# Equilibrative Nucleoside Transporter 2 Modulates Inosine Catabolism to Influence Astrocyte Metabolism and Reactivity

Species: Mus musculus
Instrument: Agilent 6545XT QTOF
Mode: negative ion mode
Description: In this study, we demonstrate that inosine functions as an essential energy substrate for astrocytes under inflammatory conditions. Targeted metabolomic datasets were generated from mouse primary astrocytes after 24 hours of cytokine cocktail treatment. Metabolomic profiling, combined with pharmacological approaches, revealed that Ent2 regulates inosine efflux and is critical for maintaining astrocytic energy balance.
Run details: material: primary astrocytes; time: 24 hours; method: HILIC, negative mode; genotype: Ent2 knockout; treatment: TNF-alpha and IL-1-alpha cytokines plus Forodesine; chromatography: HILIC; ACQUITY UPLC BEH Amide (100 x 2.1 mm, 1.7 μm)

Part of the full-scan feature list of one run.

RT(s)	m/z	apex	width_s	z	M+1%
214	843.8	1.8e3	21	-	-
214	941.8	1.1e3	22	-	-
214	1235.7	6.1e2	19	-	-
214	1088.8	4.1e2	15	1	90
214	118.1	3.9e2	3	-	-
214	450.9	9.8e4	24	-	-
214	845.8	1.0e3	22	-	-
215	356.9	7.0e2	25	-	-
215	1334.7	5.0e2	17	1	56
215	548.9	4.4e4	24	1	7
215	257.0	2.8e3	26	-	-
215	453.9	1.3e3	25	-	-
215	1136.8	9.6e2	18	-	-
215	944.8	9.3e2	20	-	-
215	1236.7	9.3e2	17	-	-
215	355.9	8.5e2	25	-	-
215	1042.8	5.6e2	19	-	-
215	1284.7	4.2e2	12	-	-
216	352.9	1.0e5	25	-	-
216	942.8	4.2e3	20	-	-
216	1038.8	2.8e3	19	-	-
216	552.9	1.1e3	24	-	-
216	1139.8	4.3e2	18	-	-
216	1234.7	6.9e2	17	-	-
217	454.9	1.2e3	25	-	-
217	158.0	9.5e3	27	-	-
217	160.0	6.3e2	26	-	-
217	1237.7	4.1e2	15	1	81
217	1187.7	3.8e2	13	1	76
218	88.0	1.1e3	9	-	-
218	353.9	4.3e3	25	-	-
219	550.9	1.1e4	24	-	-
219	1138.8	1.0e3	18	-	-
219	1041.8	5.4e2	18	-	-
219	1186.7	4.6e2	15	-	-
221	108.0	4.8e2	4	-	-
222	130.1	3.8e2	3	-	-
224	964.8	4.3e2	5	-	-
224	1122.8	4.1e2	5	-	-
224	1120.8	4.0e2	4	-	-
224	1220.8	4.0e2	2	-	-
225	826.9	5.0e3	5	1	13
225	924.8	2.0e3	5	1	22
225	1022.8	1.0e3	5	1	35
225	1024.8	8.1e2	7	-	-
225	670.8	5.0e2	4	-	-
225	866.8	4.9e2	5	-	-
225	532.9	1.5e4	5	1	7
225	630.9	1.2e4	5	1	9
225	728.9	7.5e3	5	1	13
225	730.9	2.5e3	5	-	-
225	828.9	2.1e3	5	-	-
225	768.8	4.7e2	4	-	-
226	434.9	3.7e4	4	1	5
226	337.0	3.4e4	4	1	4
226	239.0	1.8e4	3	1	4
226	614.9	8.7e3	2	1	10
226	712.9	6.3e3	2	1	10
226	810.9	4.2e3	2	-	-
226	908.9	1.7e3	1	-	-
226	1006.8	8.8e2	2	-	-
226	321.0	4.3e4	2	1	4
226	419.0	3.8e4	2	1	5
226	516.9	1.4e4	2	1	8
226	599.0	1.3e4	2	-	-
226	696.9	8.2e3	2	-	-
226	794.9	5.3e3	1	-	-
227	403.0	6.6e4	2	1	5
227	583.0	1.9e4	2	1	9
227	501.0	1.9e4	2	1	7
227	681.0	1.1e4	2	-	-
227	763.0	9.7e3	1	-	-
227	845.0	4.4e3	2	-	-
227	97.0	4.9e2	7	-	-
227	966.8	3.9e2	5	-	-
227	141.0	8.2e5	6	1	3
227	485.0	3.9e4	4	1	6
227	665.0	1.9e4	2	1	9
227	747.0	1.6e4	2	1	10
227	829.0	7.3e3	4	1	14
227	927.0	1.9e3	2	1	25
227	1009.0	1.2e3	2	-	-
227	868.8	5.0e2	5	-	-
227	1091.0	4.3e2	2	-	-
228	223.0	8.8e4	5	1	3
228	649.0	4.2e4	4	1	10
228	567.0	3.6e4	4	1	7
228	911.0	3.0e3	4	1	17
228	993.0	1.9e3	3	1	30
228	305.0	1.9e5	4	1	4
228	731.0	3.2e4	4	1	10
228	813.0	1.2e4	3	1	12
228	977.0	3.2e3	3	1	19
228	1075.0	7.9e2	4	1	40
228	1157.0	5.3e2	3	-	-
228	1026.0	4.3e2	3	-	-
228	1239.0	4.0e2	2	-	-
229	387.0	2.5e5	4	1	5
229	469.0	1.3e5	4	1	6
229	551.0	7.7e4	3	1	8
229	633.0	6.3e4	3	1	10
229	715.0	4.3e4	3	1	11
229	797.0	1.3e4	3	1	12
229	895.0	5.3e3	3	1	16
229	879.0	3.9e3	3	1	17
229	961.0	1.9e3	2	1	26
229	1059.0	1.3e3	3	1	32
229	1043.0	7.7e2	2	-	-
229	1141.0	6.1e2	2	-	-
229	985.0	5.8e2	3	-	-
229	1223.0	4.2e2	2	-	-
229	345.0	1.9e3	4	-	-
229	657.0	1.5e3	3	-	-
229	739.0	1.0e3	3	-	-
229	821.0	7.6e2	3	-	-
229	903.0	5.7e2	2	-	-
230	575.0	1.8e3	4	-	-
230	493.0	1.5e3	4	-	-
230	755.0	1.2e3	4	-	-
230	837.0	1.1e3	4	-	-
230	919.0	8.5e2	3	-	-
230	1001.0	7.1e2	3	-	-
230	509.0	6.2e2	4	-	-
230	1017.0	5.1e2	4	1	84
230	1083.0	4.0e2	3	-	-
230	411.0	2.8e3	4	-	-
230	591.0	1.8e3	4	-	-
230	673.0	1.4e3	5	-	-
230	263.0	1.2e3	5	-	-
230	427.0	1.0e3	4	-	-
230	934.9	7.6e2	4	-	-
230	852.9	7.4e2	6	-	-
231	329.0	2.5e3	4	-	-
231	509.0	1.1e3	4	-	-
231	688.9	9.3e2	2	-	-
231	770.9	8.4e2	6	-	-
231	525.0	5.1e2	2	-	-
231	427.0	1.2e3	4	-	-
231	181.0	1.2e3	5	-	-
231	606.9	1.2e3	3	-	-
231	247.0	1.1e3	5	-	-
231	337.0	5.9e2	4	-	-
231	704.9	5.2e2	2	-	-
232	524.9	8.0e2	4	-	-
232	159.0	4.2e2	6	-	-
232	99.0	1.8e3	5	-	-
232	376.9	4.6e2	9	-	-
232	540.9	4.5e2	4	-	-
233	442.9	6.7e2	5	-	-
233	622.9	6.3e2	4	-	-
233	638.9	3.8e2	3	-	-
233	360.9	8.7e2	7	-	-
233	217.0	4.8e2	39	-	-
234	157.0	5.9e3	7	-	-
234	279.0	4.6e2	4	-	-
234	278.9	5.8e2	10	-	-
234	201.0	4.7e2	9	-	-
235	88.0	5.1e2	4	-	-
235	119.0	6.3e3	4	1	7
235	221.0	7.7e2	3	-	-
236	227.1	1.3e3	3	-	-
236	115.0	3.8e2	4	-	-
238	128.0	6.7e2	7	-	-
239	74.0	1.4e3	12	-	-
239	167.0	7.7e2	8	-	-
239	98.9	1.9e4	6	-	-
239	145.1	1.3e4	7	1	6
239	100.9	5.0e3	7	-	-
239	127.1	2.5e3	6	-	-
239	83.0	2.2e3	7	-	-
239	101.1	8.5e2	7	-	-
239	85.0	8.2e2	7	-	-
239	84.0	4.1e2	4	-	-
240	183.0	8.0e2	7	-	-
240	86.0	3.9e2	4	-	-
243	104.0	1.9e3	9	-	-
245	61.0	4.0e2	17	-	-
247	99.0	6.4e2	5	-	-
248	242.1	1.5e4	6	1	6
248	316.1	5.9e3	6	1	10
248	171.0	9.3e2	6	-	-
248	168.0	4.2e2	7	-	-
248	197.0	3.9e2	2	-	-
250	85.0	1.7e4	3	-	-
251	129.0	1.6e3	5	-	-
252	85.0	2.1e4	2	1	4
252	167.0	5.1e2	5	-	-
253	131.0	6.4e2	4	-	-
255	536.1	1.6e3	4	1	22
255	114.0	4.7e2	5	-	-
256	214.0	7.2e3	5	1	5
256	140.0	1.2e3	5	-	-
256	79.0	1.5e3	8	-	-
257	98.9	1.8e4	71	-	-
258	100.9	4.8e3	71	-	-
258	83.0	1.5e3	62	-	-
261	99.0	1.1e3	9	-	-
261	125.0	1.0e3	6	-	-
262	179.1	6.3e4	5	1	4
262	87.0	3.5e3	5	-	-
262	161.0	3.9e3	5	-	-
262	359.1	1.1e3	5	-	-
262	97.0	3.9e2	3	-	-
263	239.1	4.7e2	6	-	-
264	117.0	1.9e3	5	-	-
266	73.0	8.8e3	4	-	-
267	115.0	4.3e2	3	-	-
267	129.0	6.8e2	3	-	-
268	421.1	4.9e3	3	1	14
268	88.0	3.2e3	3	-	-
268	174.0	1.9e3	4	-	-
268	130.1	1.7e3	4	-	-
268	306.1	1.6e3	4	-	-
268	103.0	5.9e2	3	-	-
268	101.0	4.8e2	13	-	-
268	459.0	4.4e2	2	-	-
268	147.0	6.5e2	4	-	-
268	272.1	3.9e2	3	-	-
269	419.1	5.3e3	4	1	14
269	457.0	5.9e2	4	-	-
271	146.0	2.6e4	4	1	4
271	168.0	1.2e3	5	-	-
271	331.1	4.9e2	3	-	-
271	102.1	2.8e4	4	1	3
271	128.0	4.4e3	5	1	7
271	184.0	2.2e3	5	-	-
271	74.0	4.4e2	6	-	-
274	307.1	8.0e2	5	-	-
277	154.0	4.4e2	5	-	-
277	132.0	8.2e3	4	1	6
277	88.0	8.0e3	5	-	-
277	170.0	7.7e2	5	-	-
278	71.0	4.3e3	5	1	12
278	73.0	3.2e3	4	-	-
278	89.0	1.8e3	4	-	-
279	133.0	5.2e3	4	-	-
279	115.0	4.8e3	5	-	-
281	225.1	2.8e3	5	-	-
281	160.1	6.2e2	4	-	-
281	79.0	5.8e2	4	-	-
281	110.1	4.4e2	5	-	-
285	61.0	4.8e2	24	-	-
288	115.0	4.5e2	6	-	-
289	386.0	7.9e3	3	1	9
289	424.0	7.4e2	3	-	-
290	81.0	1.7e3	4	-	-
291	79.0	3.0e3	5	-	-
296	217.0	4.1e2	20	-	-
297	157.0	7.4e2	25	-	-
300	346.1	2.0e3	3	-	-
305	606.1	1.2e4	3	1	13
305	644.0	1.1e3	3	-	-
305	628.1	4.0e2	3	-	-
305	190.0	4.5e2	5	-	-
306	97.0	8.4e3	3	-	-
306	121.0	2.1e3	10	-	-
306	146.0	2.0e3	4	-	-
306	80.0	1.1e3	3	-	-
306	540.1	1.3e3	4	-	-
307	662.1	2.0e3	4	1	20
308	333.1	1.3e3	4	-	-
309	85.0	4.0e2	26	-	-
311	154.9	1.3e3	7	-	-
311	157.0	4.8e2	5	-	-
311	197.0	5.6e2	15	-	-
312	173.0	1.3e3	7	-	-
312	136.9	3.8e2	5	-	-
312	119.0	2.2e3	43	-	-
313	487.1	5.3e2	3	-	-
313	165.0	4.7e2	11	-	-
314	77.0	1.4e3	13	-	-
314	323.0	1.3e3	3	-	-
314	97.0	1.1e3	4	-	-
314	79.0	5.5e4	3	-	-
314	248.0	1.1e3	3	-	-
314	232.0	7.8e2	3	-	-
314	63.0	6.2e2	3	-	-
314	421.1	4.4e2	2	-	-
315	146.0	3.1e3	4	-	-
315	121.0	2.5e3	11	-	-
315	210.0	2.4e3	3	-	-
315	524.1	1.9e3	2	-	-
316	85.0	6.5e3	3	-	-
316	111.0	3.9e2	3	-	-
317	77.0	4.6e3	52	-	-
317	95.0	1.2e3	18	-	-
317	129.0	7.8e2	4	-	-
317	134.0	6.1e2	3	-	-
317	141.0	5.1e2	6	-	-
319	445.1	2.4e3	3	-	-
319	565.0	2.1e3	4	-	-
320	347.0	2.4e4	3	1	7
320	385.0	1.1e3	4	-	-
320	369.0	5.2e2	3	-	-
321	197.0	5.8e2	6	-	-
322	173.0	1.2e3	7	-	-
322	154.9	1.1e3	7	-	-
323	190.0	7.5e2	3	-	-
323	229.0	5.3e2	3	-	-
324	154.0	4.9e2	3	-	-
325	422.5	5.3e3	3	1	15
325	423.0	1.4e3	2	-	-
325	330.9	8.9e2	8	-	-
325	216.9	7.2e2	13	-	-
325	234.9	4.5e2	7	-	-
325	260.9	4.5e2	5	-	-
325	314.9	4.0e2	5	-	-
326	97.0	1.4e5	6	-	-
326	194.9	1.6e4	6	-	-
326	354.1	4.8e3	3	1	10
326	278.9	2.7e3	6	-	-
326	81.0	1.5e3	10	-	-
326	174.9	1.3e3	6	-	-
326	254.9	1.2e3	5	-	-
326	390.9	1.1e3	6	-	-
326	414.8	1.1e3	5	-	-
326	156.9	1.0e3	5	-	-
326	232.9	9.5e2	10	-	-
326	99.0	8.2e2	6	-	-
326	412.9	4.3e2	7	-	-
326	79.0	4.4e5	10	-	-
326	176.9	7.4e3	7	-	-
326	292.9	3.7e3	7	-	-
326	236.9	3.6e3	5	-	-
326	296.9	5.8e2	6	-	-
326	199.0	5.6e2	5	-	-
326	488.9	4.9e2	3	-	-
327	63.0	2.5e3	10	-	-
327	334.9	8.6e2	6	-	-
327	428.9	8.1e2	8	-	-
327	158.9	7.4e2	7	-	-
327	250.0	5.6e2	2	-	-
327	129.0	4.3e2	2	-	-
328	426.0	1.9e4	3	1	6
328	524.0	4.1e2	2	-	-
329	314.9	6.0e2	7	-	-
329	322.0	1.6e3	3	-	-
330	178.9	7.4e2	7	-	-
332	167.0	4.4e3	3	-	-
332	185.0	1.3e3	4	-	-
333	140.0	5.3e3	5	-	-
333	238.0	5.6e2	4	-	-
335	338.1	1.6e3	3	-	-
335	117.0	8.0e2	4	-	-
335	73.0	7.3e2	4	-	-
335	73.0	6.5e2	3	-	-
338	101.0	2.8e3	4	-	-
339	145.0	5.9e2	2	-	-
339	189.0	5.5e2	3	-	-
339	83.0	5.4e2	5	-	-
339	362.6	1.3e3	3	-	-
339	57.0	4.6e2	4	-	-
340	726.2	2.1e3	2	1	27
341	403.0	1.5e3	3	-	-
343	280.0	4.5e2	5	-	-
344	168.0	4.8e3	6	-	-
344	242.1	7.2e2	5	-	-
344	87.0	1.7e4	14	1	3
344	111.0	1.2e4	15	1	5
344	129.0	2.4e3	16	-	-
344	192.0	1.0e3	16	-	-
345	85.0	9.9e3	8	1	5
345	103.0	4.8e2	18	-	-
345	59.0	4.5e2	9	-	-
346	191.0	1.6e4	16	-	-
346	85.0	9.7e3	7	1	5
346	174.9	9.6e2	11	-	-
347	337.0	7.5e2	15	-	-
347	295.0	2.1e3	12	-	-
348	294.0	4.5e2	11	-	-
349	147.0	1.3e3	16	-	-
349	592.1	8.4e2	2	-	-
350	173.0	3.9e2	12	-	-
353	579.0	2.2e4	2	1	9
353	426.0	1.0e3	5	-	-
353	217.0	6.5e2	7	-	-
354	320.1	8.6e3	3	1	9
354	302.1	5.0e3	3	1	12
354	240.1	2.3e3	3	-	-
354	216.1	9.5e2	3	-	-
354	641.9	4.0e2	4	-	-
354	506.0	6.2e4	4	1	5
354	110.0	1.7e3	4	-	-
354	543.9	1.5e3	6	-	-
354	528.0	1.1e3	6	-	-
354	588.0	5.5e2	5	-	-
355	134.0	3.9e2	4	-	-
358	194.9	5.5e2	10	-	-
359	174.9	1.1e3	7	-	-
359	294.0	3.9e2	8	-	-
360	85.0	5.7e3	6	1	5
362	436.1	2.1e3	3	-	-
362	442.0	1.2e3	4	-	-
362	259.0	1.2e3	3	-	-
362	422.1	4.9e2	2	-	-
363	85.0	5.0e3	6	-	-
365	173.1	4.4e2	6	-	-
366	173.0	1.1e3	5	-	-
366	154.9	9.7e2	6	-	-
369	306.1	1.0e3	4	-	-
